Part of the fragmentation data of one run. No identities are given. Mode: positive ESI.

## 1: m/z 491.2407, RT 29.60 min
207.9752 (36), 208.9836 (50), 223.9778 (87), 224.9785 (999), 487.2085 (114), 489.2237 (373), 491.2392 (592)

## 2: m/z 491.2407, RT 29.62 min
207.0267 (44), 263.1841 (24), 371.1139 (43), 403.1391 (28), 431.2618 (117), 432.3410 (26), 433.3168 (35), 435.3621 (25), 449.3111 (98), 455.1845 (22), 460.1979 (57), 472.6706 (28), 473.4367 (166), 486.2983 (30), 487.1575 (35), 488.2616 (72), 489.2081 (999)

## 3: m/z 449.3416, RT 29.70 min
147.0658 (58), 164.9810 (52), 167.1445 (60), 184.1139 (34), 229.0463 (48), 243.0550 (508), 255.1017 (70), 295.2873 (94), 296.3599 (52), 303.2071 (41), 323.2295 (65), 329.2104 (66), 337.1499 (86), 347.2638 (113), 361.3800 (34), 364.7740 (91), 367.1729 (39), 371.2192 (158), 387.2253 (66), 389.2937 (322), 390.2391 (72), 391.4579 (52), 393.2881 (44), 404.6870 (65), 407.2499 (48), 408.1922 (55), 409.0851 (37), 413.4785 (109), 414.3843 (54), 417.2227 (60), 419.3491 (91), 420.3993 (48), 421.4228 (78), 431.3597 (999), 432.3236 (233), 440.3117 (114)

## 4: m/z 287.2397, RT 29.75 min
145.1093 (20), 157.0395 (27), 161.0714 (73), 171.0504 (55), 173.1392 (27), 175.0923 (57), 177.0701 (254), 185.0838 (44), 187.1273 (21), 189.0954 (49), 199.1546 (50), 203.0856 (82), 213.1342 (52), 215.2214 (30), 227.1341 (67), 243.1952 (61), 259.2528 (40), 269.1492 (999)

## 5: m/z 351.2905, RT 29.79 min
125.0131 (150), 167.0588 (86), 168.9705 (57), 183.0227 (112), 237.1451 (96), 252.1479 (115), 253.0550 (79), 262.9469 (83), 264.8639 (142), 266.9671 (36), 268.2884 (79), 269.2625 (24), 281.1354 (71), 292.2192 (54), 293.0042 (55), 319.7315 (36), 333.1999 (999), 334.0040 (118), 349.2150 (156)

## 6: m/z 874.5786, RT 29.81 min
453.3508 (53), 490.0993 (53), 491.2375 (50), 493.1848 (57), 567.4150 (57), 568.3100 (145), 569.3762 (83), 590.2678 (202), 591.3861 (85), 593.4541 (54), 603.3605 (51), 609.4774 (71), 614.2916 (49), 632.4963 (52), 651.7440 (74), 656.4803 (105), 689.6602 (999), 691.4463 (87), 696.1146 (52), 731.9668 (114), 732.8705 (74), 754.6871 (62), 787.3900 (384), 788.2615 (71), 789.4502 (75), 814.6439 (310), 815.6108 (483), 816.4894 (118), 825.6188 (58), 830.2913 (59), 832.3606 (177), 838.6295 (160), 839.5065 (62), 856.6479 (460), 857.5917 (169), 864.7167 (50)

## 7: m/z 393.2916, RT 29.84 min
123.0986 (27), 149.0232 (999), 150.0267 (893), 151.0279 (419), 157.9594 (26), 167.0341 (41), 168.0362 (58), 169.0368 (39), 174.1376 (23), 185.9975 (22), 205.1767 (22), 206.2012 (25), 217.0178 (104), 231.0167 (24), 262.2274 (21), 366.9583 (23), 393.2961 (121)

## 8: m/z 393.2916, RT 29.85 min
114.0792 (251), 115.1357 (21), 136.9596 (26), 148.9877 (654), 149.9754 (727), 150.9841 (491), 155.0447 (55), 166.9729 (155), 168.0117 (156), 169.0180 (131), 243.1813 (23), 249.2819 (21), 261.2505 (75), 262.2831 (195), 263.1123 (211), 279.1874 (251), 280.1454 (888), 281.1272 (999), 301.3539 (34), 331.2567 (20), 333.3753 (27), 334.6583 (33), 337.2134 (49), 349.1251 (26), 351.2878 (32), 352.2546 (41), 357.3615 (51), 361.2480 (27), 375.3734 (241), 376.1810 (65)

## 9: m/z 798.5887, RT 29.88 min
183.9671 (142), 208.0484 (51), 472.3234 (22), 482.5091 (28), 514.8245 (40), 591.5264 (543), 601.5227 (21), 613.5787 (22), 614.5591 (28), 622.5894 (28), 656.2756 (35), 657.5844 (55), 711.5616 (143), 738.5559 (70), 739.5089 (999), 740.4984 (38), 755.4579 (24), 756.7531 (41), 762.5487 (23), 780.5587 (236), 781.4779 (68)

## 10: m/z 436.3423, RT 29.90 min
97.9410 (35), 98.9843 (999), 115.0754 (34), 124.9997 (474), 128.0706 (49), 132.1449 (29), 149.0233 (97), 151.0111 (53), 184.0732 (378), 193.7715 (33), 208.9500 (28), 210.9496 (158), 211.9307 (30), 212.9467 (70), 229.9204 (31), 259.2532 (37), 350.2000 (44), 418.1772 (39)

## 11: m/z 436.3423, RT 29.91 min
125.0384 (23), 184.0619 (48), 294.1278 (23), 302.1763 (26), 320.9360 (21), 322.8526 (353), 323.8925 (136), 324.8909 (237), 326.0022 (33), 326.9417 (30), 378.1475 (22), 380.1916 (20), 391.2618 (999), 392.2462 (30), 404.4229 (42), 418.4242 (161), 419.2623 (126), 420.4211 (48)

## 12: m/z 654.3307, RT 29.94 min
187.0606 (231), 215.0538 (68), 226.9278 (77), 228.9949 (184), 243.0167 (118), 257.1247 (122), 285.1283 (132), 299.1185 (59), 327.1683 (55), 341.3196 (56), 369.2443 (521), 370.1879 (303), 371.2147 (999), 398.4143 (54), 402.2603 (58), 431.1295 (58), 434.3482 (56), 474.5486 (114), 511.8897 (59), 524.4846 (80), 526.3250 (54), 536.5709 (103), 567.4519 (70), 592.4974 (91), 593.5127 (67), 594.7715 (264), 595.4526 (131), 596.1800 (79), 598.3065 (100), 599.3004 (72), 612.8401 (109), 635.7861 (80), 636.3968 (245), 637.4075 (458), 638.5146 (79), 645.3856 (131)

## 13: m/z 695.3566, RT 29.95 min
184.0430 (437), 295.2508 (196), 323.3686 (166), 329.2427 (696), 369.3754 (169), 411.0956 (999), 461.5471 (133), 486.7085 (159), 487.3180 (149), 505.4453 (147), 509.5564 (150), 524.4528 (264), 534.6094 (134), 547.0031 (169), 550.2056 (198), 551.3079 (139), 552.9776 (681), 553.7151 (181), 571.4632 (204), 578.5406 (143), 583.0596 (155), 597.6072 (369), 599.1934 (204), 621.3389 (167), 623.7142 (180), 636.4870 (381), 637.2649 (181), 651.5054 (472), 654.0613 (202), 660.0618 (165), 663.4114 (156), 673.6805 (133), 676.5793 (454), 677.4788 (969), 678.2656 (281), 681.0432 (343)

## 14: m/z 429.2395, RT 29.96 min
98.9843 (999), 149.0450 (24), 208.9530 (434), 215.1980 (21), 318.9209 (67), 341.0173 (37), 343.6705 (22), 359.0274 (104), 391.3669 (20)

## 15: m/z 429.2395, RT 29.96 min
208.8495 (108), 318.8519 (999), 340.9057 (106), 369.2778 (57), 388.2994 (31), 411.2838 (108), 412.1151 (27)

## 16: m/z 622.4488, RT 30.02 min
182.1719 (28), 184.0651 (259), 338.1365 (999), 339.0557 (49), 498.4261 (30), 502.0648 (20), 566.3978 (68), 594.5587 (45), 604.3542 (75), 612.8328 (40)

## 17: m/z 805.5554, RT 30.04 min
184.0221 (130), 184.9496 (65), 221.0432 (52), 413.3921 (105), 414.1815 (62), 415.3381 (51), 418.4517 (71), 423.2187 (93), 472.1020 (65), 520.1572 (99), 521.1265 (484), 522.5297 (78), 536.5182 (62), 545.7039 (55), 602.8694 (58), 606.6765 (64), 619.6960 (61), 620.5891 (530), 622.5875 (100), 631.3016 (80), 657.2759 (53), 661.4927 (198), 662.5521 (546), 677.3633 (56), 707.5978 (135), 733.5214 (70), 745.4106 (268), 746.6021 (393), 749.4736 (82), 770.7249 (60), 773.4911 (87), 783.8800 (69), 784.8101 (110), 787.4741 (473), 788.6498 (999), 790.2689 (71)

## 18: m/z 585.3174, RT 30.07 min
173.0189 (60), 194.9333 (395), 299.3280 (74), 300.8974 (198), 312.2947 (76), 314.0697 (78), 371.2221 (157), 372.3211 (66), 400.2100 (75), 403.2956 (62), 413.2014 (212), 439.2080 (90), 442.6727 (59), 461.4232 (409), 471.3411 (92), 473.2422 (129), 477.2826 (58), 487.4016 (116), 513.2559 (63), 515.0970 (85), 522.7952 (62), 523.4440 (54), 524.3977 (107), 525.3245 (418), 527.3292 (67), 529.3705 (52), 540.6665 (106), 541.2800 (85), 542.4197 (79), 549.4223 (98), 557.3446 (87), 562.1857 (62), 567.3582 (999), 568.4582 (222), 576.3703 (389), 577.9406 (60)

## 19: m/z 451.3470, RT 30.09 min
185.1554 (39), 213.0325 (86), 244.9706 (181), 251.2367 (85), 257.1274 (56), 265.1509 (63), 271.2745 (103), 299.1709 (43), 301.2635 (52), 304.1688 (56), 325.2342 (40), 333.3019 (42), 339.2689 (56), 345.2709 (64), 347.1172 (98), 349.3228 (56), 355.8371 (79), 363.2460 (63), 367.1323 (89), 379.6962 (57), 387.2225 (88), 391.3349 (463), 392.3231 (138), 393.2700 (182), 395.2090 (152), 407.1001 (148), 409.1443 (80), 410.2108 (203), 415.7178 (73), 419.5100 (179), 420.3056 (40), 421.4277 (68), 433.2693 (999), 434.1947 (412), 435.0561 (56), 443.2443 (116)

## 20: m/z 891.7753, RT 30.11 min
481.1557 (52), 505.9944 (51), 523.1865 (67), 540.9540 (56), 607.3749 (309), 609.0579 (49), 624.5052 (54), 641.4463 (76), 661.5776 (60), 664.2090 (69), 687.2128 (73), 691.9518 (50), 708.2705 (54), 727.3501 (81), 739.3600 (68), 749.8530 (190), 790.5631 (59), 792.4988 (133), 793.5751 (73), 804.5568 (999), 805.8020 (95), 806.6125 (195), 819.4449 (109), 831.5114 (183), 832.5660 (293), 833.7168 (209), 834.8641 (91), 836.4016 (75), 846.4324 (58), 848.7900 (48), 864.1992 (50), 873.4454 (826), 874.3053 (298), 874.9447 (85), 876.0732 (65), 887.4823 (63)

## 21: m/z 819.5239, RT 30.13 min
183.9340 (221), 303.2011 (77), 433.2506 (151), 439.5029 (112), 475.3970 (147), 477.6577 (220), 487.2539 (204), 494.5418 (79), 513.2692 (195), 531.5555 (240), 534.9883 (621), 535.8414 (98), 537.3332 (147), 560.2581 (177), 579.2667 (184), 585.4935 (177), 634.6212 (246), 640.5455 (85), 649.4918 (124), 657.9680 (159), 666.0431 (106), 678.5792 (106), 693.0947 (101), 695.6241 (144), 699.8528 (114), 719.5355 (183), 721.5490 (611), 732.3633 (183), 759.7252 (110), 760.6293 (740), 785.6650 (364), 792.3168 (112), 800.9149 (512), 801.5802 (999), 802.5198 (126), 804.6576 (115)

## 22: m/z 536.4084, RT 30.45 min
104.1071 (152), 125.0002 (7), 149.0448 (66), 167.0554 (12), 181.0260 (30), 184.0732 (39), 221.0848 (14), 223.0634 (12), 239.0946 (7), 240.0993 (57), 281.0510 (107), 299.0615 (121), 326.9651 (5), 341.0178 (14), 344.9759 (16), 359.0289 (18), 395.3503 (6), 415.0366 (83), 417.8563 (15), 476.8697 (33), 503.1068 (13), 536.4072 (999)

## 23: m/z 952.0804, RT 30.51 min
287.0274 (59), 339.3208 (81), 404.2660 (75), 441.4163 (59), 490.5828 (59), 549.5428 (649), 565.3725 (86), 584.2517 (49), 613.3024 (218), 614.3415 (86), 645.3281 (53), 669.2240 (135), 670.3114 (55), 687.5796 (235), 692.4404 (60), 711.6899 (61), 764.4888 (87), 797.8842 (106), 805.9829 (104), 812.6465 (68), 820.0519 (114), 833.7802 (57), 865.3890 (176), 866.4735 (94), 890.7483 (152), 891.6440 (173), 892.7030 (98), 893.7336 (156), 894.3744 (52), 907.6409 (208), 908.5664 (300), 913.5159 (93), 915.4747 (50), 933.9215 (661), 935.0173 (999), 942.6808 (212)

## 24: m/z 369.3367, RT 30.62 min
85.0044 (577), 121.1430 (57), 133.0525 (45), 135.1499 (70), 136.9133 (53), 147.1104 (82), 175.1925 (84), 179.1817 (68), 189.2197 (120), 193.2276 (44), 215.0724 (56), 229.2360 (72), 235.1059 (61), 243.1638 (162), 245.1174 (55), 247.2608 (75), 249.1980 (51), 255.1515 (65), 257.2012 (144), 259.3260 (89), 267.1982 (687), 281.0284 (157), 285.2453 (521), 287.8094 (50), 295.2172 (73), 309.1824 (166), 311.0672 (70), 313.1725 (136), 324.1529 (64), 327.0587 (999), 333.3397 (86), 337.2581 (52), 339.3195 (334), 351.2234 (640), 352.2990 (140), 360.6786 (57)

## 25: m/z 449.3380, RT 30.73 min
142.1892 (76), 215.0596 (80), 243.1329 (194), 287.3262 (87), 289.3448 (80), 293.1389 (78), 333.2106 (73), 334.8680 (82), 341.9595 (80), 345.2115 (151), 347.9368 (74), 349.3557 (140), 361.1966 (167), 363.3079 (74), 364.1430 (199), 364.8838 (215), 371.4545 (83), 373.4451 (80), 378.3468 (80), 386.1637 (287), 387.3021 (106), 389.2714 (594), 391.3812 (266), 392.1223 (105), 394.2275 (95), 395.4370 (74), 403.3954 (115), 405.7314 (111), 407.2621 (80), 415.2438 (70), 417.4265 (174), 421.4868 (109), 427.8528 (81), 431.2879 (999), 432.1856 (431), 440.9079 (93)

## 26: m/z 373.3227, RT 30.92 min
111.0320 (49), 113.1037 (20), 129.0423 (87), 130.0229 (59), 131.0063 (69), 137.1103 (21), 147.0533 (122), 148.0512 (196), 148.9590 (123), 187.0988 (124), 224.0651 (20), 227.1752 (62), 241.1235 (63), 242.1805 (147), 243.1018 (191), 247.2173 (50), 259.1609 (221), 260.1892 (627), 261.0971 (999), 280.2929 (24), 311.0529 (25), 313.1118 (59), 315.1417 (97), 316.1136 (28), 337.0581 (33), 342.3202 (26), 343.2131 (25), 344.2921 (23), 355.2921 (256), 356.0915 (27), 357.1420 (79)

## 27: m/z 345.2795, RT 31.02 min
121.0158 (51), 133.0260 (77), 135.1046 (42), 147.1535 (54), 149.0533 (57), 161.1952 (94), 163.0825 (54), 173.0950 (40), 175.1470 (242), 177.2256 (57), 179.1508 (43), 189.1318 (195), 199.1928 (68), 201.1339 (47), 203.1115 (314), 209.1203 (189), 211.1865 (44), 215.1206 (105), 217.1481 (176), 223.1533 (95), 225.1621 (37), 229.1903 (43), 231.2397 (43), 237.2913 (46), 249.1184 (56), 257.0627 (44), 261.1078 (67), 263.1486 (260), 267.1375 (54), 275.0889 (126), 285.2234 (227), 285.9805 (38), 289.1927 (64), 295.1842 (283), 313.2224 (999), 327.2180 (91)

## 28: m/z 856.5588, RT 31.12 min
184.0521 (516), 318.1893 (40), 337.0955 (62), 384.0708 (39), 492.3452 (57), 495.9314 (39), 562.7726 (45), 572.2966 (110), 588.2916 (67), 603.4685 (37), 620.2900 (43), 637.5150 (53), 639.2662 (42), 671.5630 (89), 672.4769 (39), 673.6333 (57), 710.3611 (49), 720.4728 (90), 738.5139 (47), 743.8300 (59), 758.7026 (76), 769.5078 (999), 770.4827 (86), 771.3112 (295), 776.5529 (58), 777.9530 (37), 786.6378 (77), 796.6451 (103), 797.6840 (259), 800.4181 (96), 807.5800 (40), 818.7250 (54), 820.6781 (72), 838.4766 (515), 839.7036 (95), 846.9141 (72)

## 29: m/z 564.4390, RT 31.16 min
167.9733 (75), 184.0403 (41), 290.7305 (21), 402.0967 (20), 423.3949 (21), 455.0118 (33), 457.2810 (30), 459.3069 (24), 467.4297 (36), 476.0360 (40), 477.2772 (182), 478.3172 (28), 479.0829 (21), 487.4679 (21), 490.2851 (23), 503.3087 (835), 504.3531 (180), 505.5489 (83), 506.6737 (21), 508.3624 (38), 518.4427 (26), 521.4107 (62), 522.3924 (27), 529.3935 (48), 530.4808 (34), 532.4232 (60), 534.4334 (45), 541.8771 (25), 542.9156 (23), 545.8635 (52), 546.6223 (492), 547.3616 (999), 548.0577 (57), 564.4344 (580)

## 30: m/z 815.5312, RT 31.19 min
183.9583 (450), 202.9824 (66), 219.2575 (73), 303.0219 (129), 429.1900 (160), 431.2729 (79), 457.4712 (111), 461.1126 (219), 479.4238 (83), 505.1390 (621), 531.3598 (134), 555.3686 (70), 582.3811 (66), 600.9822 (84), 615.2560 (77), 630.5363 (163), 635.5640 (73), 670.5271 (106), 671.6417 (72), 673.0659 (97), 691.4248 (70), 692.2952 (105), 716.4755 (213), 717.5527 (337), 729.4679 (74), 754.3254 (68), 755.4810 (278), 756.4926 (534), 757.3462 (148), 783.2821 (91), 785.4937 (83), 786.1561 (149), 796.7909 (113), 797.6788 (999), 798.5161 (420), 807.4146 (149)

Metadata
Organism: Homo sapiens
Acquired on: LTQ Orbitrap Velos
Sample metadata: treatment: mock infection; time: 36 h; strain: Calu-3; extract: MPLEx chloroform/methanol, organic phase (lipids); material: cultured lung cells, lipid extract; method: lipidomics LC-MS/MS, positive mode, C18 column, LTQ Orbitrap Velos
Study: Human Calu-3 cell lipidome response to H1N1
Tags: omics, lipidomics, H7N9
